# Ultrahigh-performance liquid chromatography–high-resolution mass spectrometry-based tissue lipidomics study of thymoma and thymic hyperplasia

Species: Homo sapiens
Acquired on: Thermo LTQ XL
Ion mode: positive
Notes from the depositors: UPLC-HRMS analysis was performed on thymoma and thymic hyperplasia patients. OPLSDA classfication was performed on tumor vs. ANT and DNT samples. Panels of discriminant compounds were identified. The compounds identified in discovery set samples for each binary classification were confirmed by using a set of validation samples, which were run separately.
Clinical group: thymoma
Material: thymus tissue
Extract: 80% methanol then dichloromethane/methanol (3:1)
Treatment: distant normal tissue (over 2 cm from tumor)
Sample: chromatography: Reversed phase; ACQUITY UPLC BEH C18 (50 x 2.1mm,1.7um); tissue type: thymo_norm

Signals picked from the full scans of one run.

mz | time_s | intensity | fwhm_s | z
705.719 | 268 | 8.1e3 | 6 | 1
803.880 | 268 | 6.5e3 | 17 | 3
819.559 | 268 | 5.1e3 | 25 | -
198.689 | 268 | 4.1e3 | 10 | -
144.138 | 268 | 3.0e3 | 27 | -
907.256 | 268 | 3.0e3 | 32 | -
679.704 | 269 | 1.6e4 | 6 | 1
783.203 | 269 | 8.7e3 | 9 | 3
512.550 | 269 | 7.5e3 | 4 | 1
512.588 | 269 | 5.6e3 | 7 | -
512.379 | 269 | 4.4e3 | 5 | -
357.383 | 269 | 3.2e3 | 6 | -
424.425 | 269 | 2.5e3 | 25 | -
196.805 | 270 | 8.3e3 | 5 | -
273.493 | 270 | 6.3e3 | 20 | -
794.763 | 270 | 3.6e3 | 15 | -
768.526 | 271 | 1.6e4 | 7 | 3
385.414 | 271 | 5.1e3 | 10 | -
198.693 | 271 | 4.9e3 | 13 | -
819.894 | 271 | 2.8e3 | 23 | -
535.396 | 271 | 2.6e3 | 8 | -
196.803 | 272 | 8.0e3 | 15 | -
161.070 | 272 | 2.8e3 | 35 | -
445.118 | 273 | 2.9e3 | 10 | -
580.455 | 273 | 2.6e3 | 10 | -
538.517 | 274 | 3.1e4 | 9 | 1
1122.766 | 274 | 2.9e3 | 12 | -
364.341 | 274 | 2.8e3 | 38 | -
280.263 | 274 | 2.5e3 | 19 | -
774.530 | 275 | 3.9e3 | 13 | 3
265.195 | 275 | 2.8e3 | 42 | -
123.055 | 276 | 4.5e4 | 24 | -
1175.294 | 276 | 3.4e3 | 16 | -
550.481 | 276 | 2.7e3 | 10 | -
203.052 | 276 | 2.7e3 | 58 | -
113.107 | 277 | 5.0e4 | 24 | -
115.122 | 277 | 4.3e4 | 24 | -
753.852 | 277 | 2.2e4 | 12 | 3
139.050 | 277 | 4.6e3 | 64 | -
111.091 | 278 | 4.0e4 | 213 | -
802.592 | 278 | 6.3e3 | 10 | -
755.187 | 278 | 3.4e3 | 15 | -
429.404 | 279 | 7.3e4 | 82 | 1
1099.749 | 279 | 4.7e3 | 15 | -
740.513 | 279 | 3.2e3 | 17 | -
145.169 | 280 | 8.1e4 | 11 | -
431.382 | 280 | 2.8e3 | 64 | -
704.207 | 282 | 3.0e3 | 7 | -
1121.762 | 282 | 2.6e3 | 13 | 2
739.177 | 283 | 3.6e4 | 10 | 3
196.808 | 283 | 5.1e3 | 3 | -
1131.268 | 283 | 2.8e3 | 17 | -
145.169 | 284 | 8.2e4 | 6 | -
113.107 | 284 | 5.1e4 | 12 | -
437.344 | 284 | 2.3e4 | 61 | -
698.495 | 284 | 5.0e3 | 14 | 1
157.133 | 284 | 4.1e3 | 15 | -
496.506 | 285 | 1.2e4 | 7 | 1
670.239 | 285 | 5.5e3 | 6 | -
1100.248 | 285 | 4.9e3 | 16 | 2
100.111 | 286 | 2.6e4 | 324 | -
198.696 | 286 | 3.2e3 | 9 | -
724.501 | 287 | 4.7e4 | 10 | 3
1077.735 | 287 | 9.1e3 | 11 | 2
205.085 | 287 | 6.9e3 | 27 | -
196.803 | 287 | 6.0e3 | 48 | -
800.576 | 287 | 5.2e3 | 9 | 1
794.774 | 287 | 3.0e3 | 16 | -
726.527 | 288 | 5.3e3 | 9 | 1
528.495 | 288 | 4.6e3 | 10 | 1
385.344 | 288 | 3.3e3 | 7 | -
445.366 | 288 | 2.8e3 | 17 | -
521.379 | 288 | 2.7e3 | 7 | -
145.169 | 291 | 8.1e4 | 5 | -
1079.237 | 291 | 3.9e3 | 11 | -
115.122 | 292 | 4.3e4 | 161 | -
709.826 | 293 | 4.7e4 | 12 | 3
1055.722 | 293 | 1.7e4 | 14 | 2
416.372 | 293 | 4.9e3 | 67 | -
554.475 | 293 | 4.6e3 | 7 | -
102.129 | 293 | 3.5e3 | 12 | -
402.347 | 293 | 2.5e3 | 8 | -
628.585 | 294 | 3.2e3 | 7 | 1
688.177 | 295 | 9.8e3 | 16 | 1
1057.226 | 296 | 5.2e3 | 19 | -
695.151 | 299 | 4.8e4 | 12 | 3
1035.712 | 299 | 3.6e3 | 11 | -
113.107 | 300 | 4.9e4 | 7 | -
675.541 | 300 | 2.6e4 | 9 | 1
464.371 | 300 | 5.8e3 | 48 | -
562.564 | 300 | 4.1e3 | 10 | -
698.179 | 300 | 3.6e3 | 10 | 1
171.149 | 301 | 4.6e4 | 172 | -
680.810 | 301 | 4.2e4 | 12 | -
1033.709 | 301 | 3.6e4 | 12 | 2
681.478 | 301 | 8.3e3 | 18 | -
196.801 | 301 | 5.5e3 | 7 | -
696.487 | 301 | 4.1e3 | 11 | -
658.621 | 301 | 4.1e3 | 59 | 1
447.381 | 301 | 3.2e3 | 8 | -
686.180 | 302 | 3.2e4 | 15 | 1
686.555 | 302 | 3.3e3 | 15 | 1
681.144 | 303 | 2.0e4 | 15 | -
146.173 | 303 | 4.7e3 | 7 | -
1026.214 | 303 | 2.7e3 | 8 | -
680.475 | 304 | 3.9e4 | 11 | -
184.169 | 304 | 1.4e4 | 36 | -
714.211 | 304 | 8.7e3 | 9 | 1
681.812 | 304 | 3.0e3 | 12 | -
1011.696 | 305 | 5.4e4 | 15 | 2
614.596 | 305 | 3.0e3 | 10 | -
197.153 | 305 | 2.8e3 | 24 | -
584.559 | 306 | 4.5e4 | 8 | 1
652.548 | 306 | 3.2e3 | 42 | -
665.799 | 308 | 2.0e4 | 15 | 3
526.517 | 309 | 2.9e4 | 9 | 1
198.700 | 309 | 2.7e3 | 7 | -
830.567 | 309 | 2.6e3 | 15 | -
701.557 | 310 | 4.8e4 | 9 | 1
626.213 | 310 | 1.2e4 | 8 | 1
654.244 | 310 | 4.5e3 | 8 | -
198.702 | 310 | 3.3e3 | 4 | -
110.022 | 311 | 3.1e3 | 11 | -
143.081 | 311 | 3.0e3 | 21 | -
651.124 | 312 | 9.8e3 | 12 | 3
666.803 | 312 | 6.8e3 | 16 | -
678.563 | 312 | 3.0e3 | 11 | 1
109.966 | 312 | 2.7e3 | 10 | -
107.521 | 318 | 5.7e3 | 7 | -
198.692 | 318 | 4.1e3 | 10 | -
145.169 | 319 | 8.2e4 | 11 | -
107.576 | 319 | 6.5e3 | 9 | -
116.143 | 320 | 4.1e4 | 141 | -
982.187 | 321 | 3.3e3 | 10 | -
726.529 | 322 | 7.6e4 | 8 | 1
698.497 | 322 | 3.7e4 | 8 | 1
636.447 | 322 | 5.0e3 | 7 | 3
959.672 | 322 | 3.3e3 | 9 | 1
146.081 | 322 | 2.7e3 | 23 | -
850.248 | 323 | 9.7e3 | 9 | 1
878.279 | 323 | 4.2e3 | 9 | 1
754.558 | 323 | 2.9e3 | 7 | 1
105.130 | 324 | 8.4e3 | 8 | -
105.075 | 324 | 6.9e3 | 7 | -
960.180 | 326 | 4.2e3 | 7 | 2
116.081 | 326 | 4.1e3 | 32 | -
947.662 | 327 | 7.7e3 | 15 | -
158.117 | 327 | 4.0e3 | 49 | -
209.096 | 327 | 2.7e3 | 10 | -
628.585 | 327 | 2.5e3 | 7 | -
536.502 | 328 | 5.3e4 | 8 | 1
730.536 | 328 | 2.7e4 | 9 | 1
370.354 | 328 | 1.4e4 | 7 | -
1153.716 | 328 | 5.7e3 | 6 | 1
149.128 | 329 | 3.0e3 | 9 | -
826.592 | 330 | 2.8e3 | 12 | 1
336.007 | 330 | 2.5e3 | 143 | -
324.216 | 331 | 3.9e4 | 86 | -
221.060 | 331 | 1.6e4 | 71 | -
186.043 | 331 | 1.3e4 | 90 | -
802.592 | 331 | 3.4e3 | 15 | -
316.963 | 331 | 3.1e3 | 86 | -
171.185 | 331 | 3.0e3 | 16 | -
518.913 | 331 | 2.9e3 | 14 | -
522.147 | 331 | 2.8e3 | 9 | -
926.152 | 331 | 2.5e3 | 17 | -
117.138 | 332 | 5.1e4 | 69 | -
267.982 | 332 | 1.5e4 | 39 | -
338.341 | 332 | 1.4e4 | 8 | 1
379.000 | 332 | 7.8e3 | 16 | -
488.392 | 332 | 7.1e3 | 30 | -
283.018 | 332 | 6.6e3 | 22 | -
196.805 | 332 | 6.6e3 | 11 | -
502.314 | 332 | 5.0e3 | 30 | 1
198.693 | 332 | 4.4e3 | 15 | -
272.937 | 332 | 3.4e3 | 34 | -
614.454 | 332 | 3.3e3 | 7 | -
677.556 | 332 | 3.2e3 | 11 | -
102.629 | 332 | 3.2e3 | 17 | -
628.549 | 332 | 2.7e3 | 11 | -
279.093 | 332 | 2.6e3 | 39 | -
250.956 | 333 | 6.1e4 | 173 | -
384.346 | 333 | 4.9e4 | 23 | 1
384.934 | 333 | 1.1e4 | 60 | -
150.112 | 333 | 1.0e4 | 32 | -
223.148 | 333 | 8.1e3 | 34 | -
102.684 | 333 | 4.5e3 | 14 | -
406.916 | 333 | 4.4e3 | 15 | -
122.080 | 333 | 4.3e3 | 8 | -
429.372 | 333 | 2.6e3 | 11 | -
294.982 | 334 | 8.1e3 | 82 | -
487.038 | 334 | 4.9e3 | 14 | -
682.361 | 334 | 2.7e3 | 37 | -
756.552 | 335 | 4.1e4 | 12 | -
494.563 | 335 | 4.4e3 | 16 | 1
307.054 | 335 | 3.5e3 | 16 | -
158.081 | 335 | 2.6e3 | 49 | -
758.555 | 336 | 3.9e3 | 9 | -
1194.815 | 336 | 3.4e3 | 19 | 1
832.581 | 336 | 3.4e3 | 9 | 1
